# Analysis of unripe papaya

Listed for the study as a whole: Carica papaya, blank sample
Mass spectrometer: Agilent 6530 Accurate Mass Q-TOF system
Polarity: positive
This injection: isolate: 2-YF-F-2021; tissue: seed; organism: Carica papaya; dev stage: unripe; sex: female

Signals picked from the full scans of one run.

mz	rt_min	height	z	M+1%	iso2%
612.798	1.84	2.4e3	-	-	-
528.835	1.84	2.0e3	-	-	-
406.911	1.84	1.9e3	-	-	-
349.884	1.84	1.3e3	-	-	-
123.928	1.84	1.3e3	-	-	-
574.827	1.84	1.2e3	-	-	-
642.791	1.84	2.7e3	-	-	-
360.914	1.84	2.4e3	-	-	-
444.878	1.84	2.3e3	-	-	-
632.768	1.84	2.2e3	-	-	-
614.797	1.84	1.4e3	-	-	-
265.043	1.84	1.3e3	-	-	-
716.818	1.85	3.4e3	-	-	-
181.960	1.85	3.0e3	-	-	-
558.833	1.85	2.8e3	-	-	-
728.836	1.85	2.6e3	-	-	-
360.918	1.85	1.9e3	-	-	-
276.955	1.85	1.5e3	-	-	-
421.035	1.85	1.3e3	-	-	-
361.097	1.85	1.3e3	-	-	-
308.945	1.85	1.3e3	-	-	-
238.990	1.85	1.3e3	-	-	-
351.967	1.86	2.9e3	-	-	-
478.956	1.86	1.5e3	-	-	-
648.964	1.86	1.5e3	-	-	-
492.965	1.86	1.2e3	-	-	-
577.018	1.86	3.1e3	-	-	-
747.025	1.86	2.8e3	-	-	-
720.994	1.86	2.7e3	-	-	-
735.008	1.86	2.5e3	-	-	-
383.079	1.86	1.9e3	-	-	-
903.019	1.86	1.5e3	-	-	-
382.977	1.86	1.5e3	-	-	-
296.065	1.86	3.7e3	-	-	-
382.089	1.86	2.8e3	-	-	-
407.008	1.86	2.6e3	-	-	-
341.027	1.86	2.6e3	-	-	-
679.069	1.86	2.5e3	1	48	-
550.096	1.86	2.2e3	-	-	-
541.029	1.86	2.1e3	-	-	-
452.908	1.86	2.0e3	-	-	-
551.081	1.86	1.7e3	-	-	-
711.030	1.86	1.3e3	-	-	-
636.934	1.86	1.3e3	-	-	-
749.030	1.86	1.2e3	-	-	-
325.038	1.87	3.5e3	1	30	-
155.041	1.87	3.5e3	-	-	-
339.052	1.87	2.8e3	-	-	-
355.038	1.87	2.7e3	-	-	-
176.118	1.87	2.6e3	-	-	-
509.060	1.87	1.8e3	-	-	-
693.082	1.87	1.6e3	-	-	-
466.927	1.87	1.5e3	-	-	-
373.025	1.87	1.4e3	-	-	-
392.035	1.87	1.4e3	-	-	-
298.990	1.87	2.6e3	-	-	-
276.045	1.87	1.6e3	-	-	-
356.987	1.87	1.3e3	-	-	-
371.019	1.88	3.4e3	-	-	-
144.064	1.88	3.4e3	-	-	-
326.125	1.88	2.5e3	-	-	-
168.006	1.88	1.8e3	-	-	-
344.141	1.88	1.3e3	-	-	-
306.057	1.88	1.2e3	-	-	-
169.055	1.88	3.4e3	-	-	-
201.033	1.88	2.6e3	-	-	-
288.081	1.88	2.3e3	-	-	-
251.120	1.88	1.5e3	-	-	-
435.129	1.88	3.5e3	-	-	-
337.166	1.88	1.7e3	-	-	-
312.130	1.88	1.7e3	-	-	-
631.148	1.88	1.5e3	-	-	-
348.084	1.88	1.4e3	-	-	-
317.088	1.89	3.2e3	-	-	-
323.141	1.89	2.7e3	-	-	-
324.128	1.89	2.5e3	-	-	-
302.096	1.89	2.4e3	-	-	-
465.109	1.89	2.4e3	-	-	-
455.114	1.89	1.6e3	-	-	-
393.088	1.89	3.0e3	-	-	-
70.029	1.89	2.3e3	-	-	-
472.160	1.89	2.0e3	-	-	-
543.128	1.89	1.4e3	-	-	-
215.048	1.89	1.3e3	-	-	-
168.047	1.89	1.2e3	-	-	-
288.084	1.90	2.2e3	-	-	-
331.091	1.90	1.6e3	-	-	-
407.104	1.90	1.5e3	-	-	-
250.090	1.91	2.8e3	-	-	-
238.088	1.91	2.5e3	-	-	-
464.137	1.91	2.0e3	-	-	-
429.068	1.91	1.6e3	-	-	-
493.131	1.91	1.2e3	-	-	-
461.179	1.91	2.8e3	-	-	-
316.114	1.91	1.8e3	-	-	-
563.222	1.91	1.6e3	-	-	-
477.161	1.92	3.7e3	-	-	-
479.123	1.92	2.8e3	-	-	-
211.069	1.92	2.2e3	-	-	-
331.095	1.92	2.1e3	-	-	-
316.111	1.92	1.7e3	-	-	-
495.099	1.92	1.4e3	-	-	-
332.043	1.92	1.2e3	-	-	-
399.075	1.92	1.8e3	-	-	-
472.164	1.92	1.7e3	-	-	-
278.101	1.93	2.7e3	-	-	-
725.237	1.93	1.9e3	-	-	-
413.085	1.93	2.4e3	-	-	-
166.056	1.93	1.5e3	-	-	-
234.098	1.93	3.5e3	-	-	-
265.105	1.94	3.1e3	-	-	-
349.104	1.94	1.8e3	1	37	-
543.119	1.94	1.5e3	-	-	-
651.238	1.95	2.8e3	-	-	-
228.085	1.95	1.4e3	-	-	-
351.072	1.95	1.3e3	-	-	-
641.084	1.96	1.9e3	-	-	-
625.113	1.96	1.6e3	-	-	-
256.088	1.96	1.5e3	-	-	-
393.089	1.96	1.5e3	-	-	-
659.189	1.96	1.3e3	-	-	-
543.112	1.96	3.5e3	1	25	-
527.135	1.96	2.5e3	-	-	-
265.102	1.97	3.6e3	-	-	-
249.111	1.97	2.2e3	-	-	-
249.049	1.97	1.6e3	-	-	-
415.057	1.97	1.6e3	-	-	-
427.094	1.97	1.5e3	-	-	-
263.057	1.97	1.2e3	-	-	-
561.044	1.97	1.3e3	-	-	-
294.115	1.98	2.2e3	-	-	-
90.054	1.98	1.6e3	-	-	-
316.051	1.98	1.4e3	-	-	-
257.069	1.98	1.2e3	-	-	-
166.053	1.98	3.7e3	-	-	-
595.115	1.98	2.3e3	-	-	-
449.167	1.98	1.8e3	1	38	-
246.095	1.98	1.5e3	-	-	-
821.152	1.98	2.7e3	1	32	-
433.167	1.99	2.4e3	1	41	-
598.195	1.99	1.6e3	-	-	-
464.182	1.99	1.5e3	-	-	-
235.095	1.99	1.5e3	-	-	-
561.145	1.99	1.3e3	-	-	-
762.243	1.99	3.2e3	2	76	-
591.186	1.99	3.0e3	2	64	-
164.072	1.99	2.3e3	-	-	-
270.116	1.99	1.4e3	-	-	-
218.107	1.99	1.3e3	-	-	-
314.104	1.99	1.2e3	-	-	-
561.037	1.99	1.2e3	-	-	-
191.099	2.00	3.3e3	-	-	-
762.742	2.00	2.5e3	2	78	-
298.064	2.00	1.4e3	-	-	-
290.573	2.00	1.2e3	-	-	-
104.070	2.00	3.4e3	-	-	-
162.105	2.00	3.1e3	-	-	-
371.097	2.00	2.5e3	-	-	-
176.091	2.00	2.2e3	-	-	-
283.098	2.00	2.1e3	-	-	-
199.098	2.00	1.8e3	-	-	-
245.049	2.00	1.3e3	-	-	-
933.293	2.00	1.3e3	2	74	-
264.098	2.01	3.6e3	-	-	-
418.151	2.01	2.3e3	-	-	-
638.219	2.01	1.9e3	1	48	-
73.028	2.01	1.8e3	-	-	-
150.066	2.01	1.6e3	-	-	-
200.091	2.01	1.3e3	-	-	-
652.226	2.01	2.9e3	1	31	-
176.050	2.01	1.7e3	-	-	-
705.710	2.01	1.7e3	-	-	-
664.116	2.01	1.4e3	-	-	-
55.018	2.01	1.3e3	-	-	-
598.694	2.01	1.2e3	-	-	-
263.062	2.02	1.2e3	-	-	-
115.038	2.02	3.5e3	-	-	-
606.187	2.02	2.0e3	2	59	-
229.070	2.02	1.7e3	-	-	-
713.696	2.02	1.7e3	-	-	-
363.610	2.02	1.6e3	-	-	-
777.242	2.02	1.3e3	2	65	-
875.263	2.03	3.0e3	2	68	-
280.089	2.03	2.6e3	-	-	-
220.111	2.03	2.2e3	-	-	-
523.201	2.03	2.0e3	-	-	-
415.050	2.03	1.6e3	-	-	-
235.090	2.03	1.3e3	-	-	-
324.124	2.03	1.3e3	-	-	-
179.055	2.03	1.2e3	-	-	-
785.233	2.03	1.2e3	2	54	-
241.152	2.03	3.0e3	-	-	-
241.069	2.03	1.5e3	-	-	-
218.104	2.03	1.3e3	-	-	-
225.014	2.03	1.3e3	-	-	-
165.065	2.03	1.3e3	-	-	-
745.202	2.03	1.3e3	-	-	-
176.008	2.03	2.6e3	-	-	-
168.062	2.03	2.5e3	-	-	-
370.581	2.03	2.3e3	-	-	-
